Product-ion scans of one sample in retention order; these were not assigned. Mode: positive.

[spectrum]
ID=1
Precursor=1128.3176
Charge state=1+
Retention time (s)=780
Product m/z  RA
149.0444  0.71
167.0551  0.24
221.0842  0.74
222.0850  0.20
225.0427  0.52
239.0947  0.58
281.0513  0.37
285.0097  0.34
299.0617  0.90
300.0623  0.30
301.0599  0.20
341.0179  0.26
344.9768  0.16
355.0694  1.00
356.0701  0.39
357.0675  0.33
359.0280  0.64
360.0285  0.25
361.0259  0.22
429.0890  0.46
430.0891  0.26
431.0874  0.28

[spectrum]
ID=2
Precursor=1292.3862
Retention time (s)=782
Product m/z  RA
149.0446  0.16
167.0558  0.04
221.0847  0.03
223.0634  0.07
225.0433  0.08
227.0216  0.06
268.9779  0.12
281.0510  0.16
283.0285  0.03
285.0102  0.46
299.0620  0.37
303.0193  0.04
324.9860  0.04
341.0180  0.18
344.9773  0.07
355.0697  1.00
359.0283  0.52
371.1003  0.26
373.0762  0.04
415.0396  0.04
429.0881  0.31
445.1228  0.06

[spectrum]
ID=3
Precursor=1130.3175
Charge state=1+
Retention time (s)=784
Product m/z  RA
149.0450  0.84
167.0556  0.31
221.0850  0.94
222.0857  0.36
225.0435  0.52
239.0955  0.74
240.0968  0.25
281.0526  0.46
285.0110  0.35
299.0629  1.00
300.0634  0.44
301.0605  0.34
355.0703  0.92
356.0716  0.81
357.0693  0.51
359.0292  0.66
360.0297  0.41
361.0262  0.38
429.0903  0.42
430.0906  0.44
431.0878  0.32
432.0879  0.21

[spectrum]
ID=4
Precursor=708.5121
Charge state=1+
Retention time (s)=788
Product m/z  RA
383.1476  0.09
439.2115  0.35
495.1487  0.03
495.1891  0.03
495.2749  1.00
551.3390  0.63
607.4025  0.48
663.4659  0.38
708.5120  0.03

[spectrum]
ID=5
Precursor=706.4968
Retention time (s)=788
Product m/z  RA
89.0609  0.02
327.0839  0.02
383.1473  0.10
439.2112  0.38
495.1493  0.02
495.1888  0.04
495.2747  1.00
551.3387  0.57
607.4023  0.45
663.4653  0.32

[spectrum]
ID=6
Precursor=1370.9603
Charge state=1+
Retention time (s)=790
Product m/z  RA
327.0781  0.04
383.1406  0.07
384.1443  0.03
439.2038  0.30
440.2071  0.12
495.2664  1.00
496.2701  0.52
551.3293  0.74
552.3331  0.46
607.3920  0.71
608.3954  0.54
663.4542  0.96
664.4582  0.92
708.5128  0.15
709.5168  0.18

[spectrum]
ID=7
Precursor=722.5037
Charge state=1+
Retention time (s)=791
Product m/z  RA
87.0448  0.03
89.0608  0.76
133.0879  0.47
177.1151  0.11
195.1257  0.03
239.1503  0.05
240.9851  0.02
283.1790  0.05
302.7489  0.02
327.2068  0.59
347.2963  0.05
348.3004  0.09
385.2271  0.02
397.2817  0.97
398.2852  1.00
439.2077  0.05
495.2740  0.15
551.3391  0.08
607.3980  0.07
663.4644  0.08

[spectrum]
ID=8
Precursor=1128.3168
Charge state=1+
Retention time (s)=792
Product m/z  RA
149.0447  0.44
167.0554  0.18
221.0844  0.62
225.0429  0.41
227.0221  0.12
239.0949  0.48
268.9781  0.10
281.0516  0.36
283.0304  0.06
285.0099  0.29
295.1038  0.12
299.0619  0.76
341.0179  0.19
344.9760  0.14
355.0694  1.00
359.0280  0.55
373.0817  0.05
400.9837  0.05
415.0358  0.17
418.9947  0.14
429.0882  0.60
503.1074  0.08

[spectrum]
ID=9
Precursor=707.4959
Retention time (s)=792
Product m/z  RA
89.0610  0.02
275.8679  0.02
308.2589  0.02
333.0431  0.02
383.1509  0.08
384.1530  0.05
439.2143  0.27
440.2172  0.32
495.2781  0.56
496.1473  0.03
496.2812  1.00
505.4365  0.03
551.3419  0.29
552.2430  0.03
552.3451  0.65
607.4066  0.13
608.4100  0.56
663.4694  0.08
664.4728  0.45

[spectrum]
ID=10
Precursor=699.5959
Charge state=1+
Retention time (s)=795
Product m/z  RA
83.0866  0.07
85.1023  0.11
89.0068  0.06
97.1026  0.11
105.0020  1.00
111.1185  0.05
123.0129  0.02
357.2877  0.03
375.2996  0.02
429.3117  0.15
699.5987  0.05

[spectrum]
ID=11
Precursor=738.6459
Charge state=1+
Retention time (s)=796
Product m/z  RA
87.0446  0.07
89.0608  1.00
90.0635  0.07
133.0879  0.60
134.0907  0.09
177.1147  0.10
188.7819  0.05
371.2337  0.33
372.2375  0.18
439.9846  0.05
643.8169  0.06

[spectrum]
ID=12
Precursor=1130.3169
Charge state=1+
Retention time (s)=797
Product m/z  RA
149.0444  0.62
167.0550  0.22
221.0844  0.72
222.0855  0.16
225.0427  0.46
227.0222  0.20
239.0949  0.62
281.0512  0.40
285.0099  0.36
299.0619  0.92
300.0631  0.29
301.0600  0.18
341.0179  0.23
355.0696  1.00
356.0704  0.45
357.0677  0.40
359.0281  0.62
360.0281  0.22
361.0267  0.18
429.0894  0.47
430.0892  0.20
431.0878  0.26

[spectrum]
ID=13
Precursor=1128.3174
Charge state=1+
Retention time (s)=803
Product m/z  RA
149.0449  0.57
167.0557  0.20
221.0847  0.76
222.0854  0.17
225.0432  0.50
239.0953  0.51
281.0521  0.37
285.0103  0.37
299.0623  0.81
300.0634  0.26
301.0606  0.20
341.0187  0.23
355.0699  1.00
356.0706  0.43
357.0680  0.34
359.0283  0.55
360.0285  0.27
361.0269  0.19
415.0378  0.16
429.0890  0.44
430.0896  0.26
431.0874  0.26

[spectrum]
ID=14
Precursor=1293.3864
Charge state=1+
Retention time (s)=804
Product m/z  RA
149.0447  0.17
223.0632  0.07
225.0429  0.14
268.9789  0.15
281.0519  0.17
285.0103  0.40
286.0107  0.13
299.0623  0.42
300.0622  0.10
341.0191  0.17
355.0701  1.00
356.0706  0.37
357.0677  0.18
359.0287  0.44
360.0301  0.16
361.0267  0.10
371.1008  0.20
373.0961  0.08
415.0359  0.07
429.0888  0.25
430.0919  0.12
431.0888  0.07

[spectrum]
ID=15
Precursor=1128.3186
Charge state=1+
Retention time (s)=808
Product m/z  RA
149.0445  0.67
167.0555  0.22
221.0843  0.78
222.0854  0.20
225.0428  0.53
227.0218  0.16
239.0948  0.59
281.0516  0.43
285.0099  0.38
299.0620  0.85
300.0624  0.28
301.0603  0.22
341.0181  0.23
355.0696  1.00
356.0700  0.36
357.0671  0.33
359.0282  0.65
360.0282  0.26
361.0261  0.23
429.0894  0.44
430.0894  0.25
431.0874  0.25

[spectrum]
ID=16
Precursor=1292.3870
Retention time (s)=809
Product m/z  RA
149.0446  0.19
223.0633  0.09
225.0432  0.11
227.0212  0.06
239.0951  0.05
266.9996  0.05
268.9778  0.15
281.0514  0.23
285.0097  0.50
299.0617  0.43
303.0202  0.06
324.9884  0.05
341.0180  0.18
342.9939  0.04
344.9780  0.04
355.0696  1.00
359.0277  0.61
371.1005  0.22
415.0355  0.07
429.0887  0.28
445.1171  0.08
503.1062  0.04

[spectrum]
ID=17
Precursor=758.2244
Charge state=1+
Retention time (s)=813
Product m/z  RA
91.0572  0.08
149.0448  0.40
167.0554  0.18
221.0846  0.25
225.0431  0.20
227.0224  0.06
239.0951  0.19
268.9785  0.04
281.0518  0.53
283.0303  0.04
285.0104  0.12
295.1040  0.05
299.0621  1.00
324.9873  0.05
341.0182  0.24
342.9979  0.03
344.9764  0.21
355.0698  0.32
359.0284  0.55
415.0368  0.30
429.0891  0.26
503.1075  0.24

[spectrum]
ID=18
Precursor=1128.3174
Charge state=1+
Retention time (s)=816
Product m/z  RA
149.0447  0.42
167.0554  0.17
221.0845  0.61
225.0429  0.37
227.0220  0.13
239.0950  0.48
268.9778  0.10
281.0518  0.34
283.0310  0.06
285.0102  0.28
295.1036  0.12
299.0619  0.77
324.9868  0.05
341.0176  0.24
344.9760  0.16
355.0695  1.00
359.0280  0.59
400.9836  0.05
415.0366  0.17
418.9950  0.13
429.0885  0.53
503.1058  0.07

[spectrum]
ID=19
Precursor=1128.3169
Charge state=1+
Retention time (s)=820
Product m/z  RA
149.0445  0.58
167.0551  0.20
221.0843  0.59
222.0857  0.14
225.0428  0.43
227.0217  0.16
239.0948  0.55
240.0962  0.14
281.0515  0.35
282.0522  0.12
285.0102  0.31
299.0620  0.81
300.0630  0.24
341.0182  0.19
344.9767  0.16
355.0698  1.00
356.0705  0.44
359.0283  0.61
360.0289  0.26
415.0368  0.13
429.0893  0.44
430.0897  0.34

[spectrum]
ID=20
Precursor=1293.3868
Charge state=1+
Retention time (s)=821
Product m/z  RA
149.0447  0.20
225.0437  0.13
268.9786  0.16
281.0517  0.20
285.0106  0.52
286.0111  0.11
299.0627  0.41
300.0645  0.12
301.0616  0.08
341.0186  0.15
342.0180  0.07
355.0702  1.00
356.0707  0.30
357.0685  0.22
359.0293  0.54
360.0299  0.20
361.0265  0.11
371.1017  0.22
372.1016  0.11
429.0894  0.24
430.0897  0.15
431.0881  0.09

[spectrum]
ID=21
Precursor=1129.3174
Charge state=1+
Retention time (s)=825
Product m/z  RA
149.0448  0.58
167.0555  0.22
221.0847  0.73
222.0857  0.17
225.0432  0.48
239.0952  0.57
281.0516  0.37
285.0101  0.32
299.0619  0.81
300.0629  0.23
301.0603  0.21
341.0177  0.19
344.9764  0.15
355.0695  1.00
356.0699  0.41
357.0674  0.36
359.0280  0.67
360.0285  0.25
361.0257  0.24
429.0884  0.47
430.0896  0.22
431.0865  0.23

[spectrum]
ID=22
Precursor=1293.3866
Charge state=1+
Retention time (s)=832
Product m/z  RA
149.0451  0.20
223.0648  0.08
225.0437  0.12
268.9789  0.17
281.0521  0.19
285.0109  0.43
286.0123  0.11
299.0626  0.46
300.0628  0.12
301.0620  0.10
341.0189  0.16
355.0703  1.00
356.0713  0.29
357.0681  0.26
359.0291  0.52
360.0293  0.17
361.0271  0.11
371.1006  0.19
372.1019  0.08
373.0988  0.09
429.0909  0.32
430.0905  0.13

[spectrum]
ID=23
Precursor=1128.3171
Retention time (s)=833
Product m/z  RA
149.0447  0.41
167.0552  0.13
221.0843  0.54
225.0428  0.32
227.0222  0.11
239.0948  0.48
268.9788  0.09
281.0510  0.32
283.0303  0.06
285.0095  0.28
295.1033  0.11
299.0617  0.71
341.0170  0.18
344.9757  0.15
355.0690  1.00
359.0274  0.54
369.1194  0.05
400.9847  0.04
415.0360  0.17
418.9941  0.09
429.0877  0.54
503.1058  0.06

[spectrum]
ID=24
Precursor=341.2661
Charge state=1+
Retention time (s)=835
Product m/z  RA
64.9772  0.19
90.9771  0.05
204.9869  0.11
341.2671  1.00

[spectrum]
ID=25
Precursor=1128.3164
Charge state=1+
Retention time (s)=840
Product m/z  RA
149.0447  0.56
167.0553  0.15
221.0845  0.67
222.0861  0.19
225.0431  0.48
227.0220  0.15
239.0950  0.51
240.0964  0.12
268.9787  0.13
281.0514  0.37
285.0102  0.31
299.0621  0.78
300.0626  0.25
341.0179  0.25
344.9761  0.18
355.0694  1.00
356.0701  0.52
359.0281  0.55
360.0280  0.28
415.0357  0.15
429.0883  0.50
430.0895  0.36

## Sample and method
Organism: Amycolatopsis japonicum
Instrument: Orbitrap ID-X
Study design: Spatial metabolomics of Amycolatopsis japonicum on agar plates interacting with different soil bacterial strains. The design compares a strain with a deletion of the EDDS biosynthesis gene with a strain of Sp44 as interaction partners, sampled at several positions on the plate.
Preparation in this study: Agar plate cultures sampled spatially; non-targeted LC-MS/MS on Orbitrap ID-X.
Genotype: EDDS gene deletion mutant
Setting: agar plate
Dataset: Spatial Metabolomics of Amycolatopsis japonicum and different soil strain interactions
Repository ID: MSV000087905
